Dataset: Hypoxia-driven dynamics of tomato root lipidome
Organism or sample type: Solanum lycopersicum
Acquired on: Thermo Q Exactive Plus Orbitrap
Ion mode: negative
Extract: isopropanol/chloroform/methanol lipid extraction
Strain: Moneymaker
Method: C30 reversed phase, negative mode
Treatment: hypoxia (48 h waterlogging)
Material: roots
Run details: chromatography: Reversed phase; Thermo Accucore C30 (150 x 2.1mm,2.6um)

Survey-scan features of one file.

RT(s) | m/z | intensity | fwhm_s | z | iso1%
821 | 142.9279 | 4.8e5 | 23 | - | -
821 | 784.5138 | 4.3e5 | 11 | 1 | 39
821 | 130.9278 | 2.6e5 | 24 | - | -
821 | 764.5232 | 2.5e5 | 11 | 1 | 42
821 | 131.9144 | 2.1e5 | 26 | - | -
821 | 303.8986 | 1.5e5 | 18 | 1 | 26
821 | 999.6256 | 9.0e4 | 11 | - | -
821 | 101.9400 | 8.4e4 | 24 | - | -
821 | 156.8939 | 8.3e4 | 23 | - | -
821 | 693.4506 | 8.1e4 | 31 | - | -
821 | 113.0243 | 7.2e4 | 16 | - | -
821 | 157.9000 | 7.0e4 | 23 | - | -
821 | 159.0411 | 6.8e4 | 34 | - | -
821 | 115.9608 | 6.2e4 | 24 | - | -
821 | 119.9230 | 6.1e4 | 18 | - | -
821 | 770.5355 | 5.7e4 | 10 | - | -
821 | 261.9142 | 5.7e4 | 23 | - | -
821 | 115.9405 | 5.5e4 | 31 | - | -
821 | 564.4636 | 5.2e4 | 15 | - | -
822 | 101.9323 | 4.5e5 | 26 | - | -
822 | 226.9782 | 1.5e5 | 21 | - | -
822 | 597.1890 | 1.2e5 | 13 | 1 | 47
822 | 115.9237 | 1.1e5 | 24 | - | -
822 | 158.9089 | 1.0e5 | 21 | - | -
822 | 115.8786 | 9.7e4 | 23 | - | -
822 | 160.9901 | 8.8e4 | 18 | - | -
822 | 160.9345 | 8.6e4 | 11 | - | -
822 | 115.9155 | 7.7e4 | 18 | - | -
822 | 629.1269 | 7.4e4 | 16 | - | -
822 | 206.9722 | 6.3e4 | 30 | - | -
822 | 146.9380 | 6.0e4 | 29 | - | -
822 | 180.9726 | 6.0e4 | 22 | - | -
822 | 115.9227 | 5.8e4 | 34 | - | -
822 | 161.8930 | 5.7e4 | 24 | - | -
822 | 176.9124 | 5.6e4 | 24 | - | -
822 | 158.8921 | 5.4e4 | 18 | - | -
822 | 116.9677 | 5.4e4 | 29 | - | -
822 | 144.8653 | 5.3e4 | 23 | - | -
824 | 114.9327 | 4.7e5 | 37 | - | -
824 | 189.9204 | 4.3e5 | 26 | - | -
824 | 118.9229 | 4.2e5 | 21 | - | -
824 | 145.9301 | 3.2e5 | 23 | - | -
824 | 118.9256 | 3.0e5 | 26 | - | -
824 | 259.9007 | 2.3e5 | 18 | - | -
824 | 643.1787 | 2.3e5 | 19 | 1 | 56
824 | 160.9174 | 2.3e5 | 21 | - | -
824 | 199.8504 | 1.5e5 | 18 | - | -
824 | 118.9351 | 1.4e5 | 27 | - | -
824 | 342.8551 | 1.4e5 | 21 | - | -
824 | 213.9102 | 1.3e5 | 19 | - | -
824 | 162.8925 | 1.2e5 | 40 | - | -
824 | 336.8558 | 1.2e5 | 16 | - | -
824 | 101.9227 | 1.2e5 | 21 | - | -
824 | 201.8585 | 1.2e5 | 18 | - | -
824 | 256.9064 | 1.1e5 | 16 | - | -
824 | 341.8574 | 1.0e5 | 24 | - | -
824 | 260.8993 | 9.1e4 | 18 | - | -
824 | 160.8917 | 8.1e4 | 21 | - | -
824 | 407.1688 | 7.3e4 | 13 | - | -
824 | 198.8638 | 7.2e4 | 16 | - | -
824 | 330.8571 | 6.6e4 | 16 | - | -
824 | 551.1989 | 6.4e4 | 14 | - | -
824 | 335.8564 | 6.3e4 | 15 | - | -
824 | 274.8960 | 6.2e4 | 18 | - | -
824 | 164.8946 | 5.6e4 | 13 | - | -
824 | 210.9159 | 5.4e4 | 21 | - | -
824 | 340.8597 | 5.2e4 | 34 | - | -
825 | 819.5306 | 1.3e5 | 10 | 1 | 35
825 | 159.0386 | 1.1e5 | 27 | - | -
825 | 334.8547 | 9.4e4 | 13 | - | -
825 | 173.9254 | 9.2e4 | 38 | - | -
825 | 116.9314 | 6.2e4 | 24 | - | -
825 | 710.4857 | 6.1e4 | 21 | - | -
827 | 113.0229 | 2.3e5 | 23 | - | -
829 | 764.5458 | 3.1e5 | 12 | 1 | 51
829 | 774.5734 | 1.2e5 | 14 | 1 | 52
829 | 397.3688 | 6.0e4 | 19 | - | -
836 | 756.5188 | 2.0e5 | 16 | 1 | 49
836 | 112.9978 | 7.1e4 | 32 | - | -
837 | 742.5405 | 9.6e4 | 16 | 1 | 50
838 | 127.0387 | 7.7e4 | 4 | - | -
838 | 950.4904 | 6.4e4 | 17 | - | -
839 | 951.4905 | 1.1e5 | 17 | 1 | 68
841 | 802.4983 | 9.3e4 | 13 | - | -
841 | 592.4352 | 7.8e4 | 16 | 1 | 29
841 | 106.8474 | 5.6e4 | 7 | - | -
842 | 612.5211 | 5.3e4 | 11 | 1 | 51
843 | 770.5350 | 9.8e4 | 11 | 1 | 33
844 | 891.5455 | 1.2e5 | 7 | 1 | 47
844 | 767.5316 | 8.8e4 | 9 | 1 | 44
844 | 937.5354 | 6.6e4 | 6 | 1 | 49
846 | 106.8476 | 1.1e5 | 8 | - | -
846 | 106.9591 | 6.5e4 | 7 | - | -
848 | 797.5419 | 8.1e4 | 11 | 1 | 54
849 | 743.4871 | 9.7e4 | 11 | 1 | 40
849 | 753.5268 | 8.8e4 | 12 | 1 | 21
851 | 840.5771 | 9.7e4 | 13 | 1 | 56
852 | 790.5611 | 4.8e5 | 15 | 1 | 42
852 | 717.4720 | 3.3e5 | 24 | 1 | 37
852 | 565.5099 | 1.3e5 | 13 | - | -
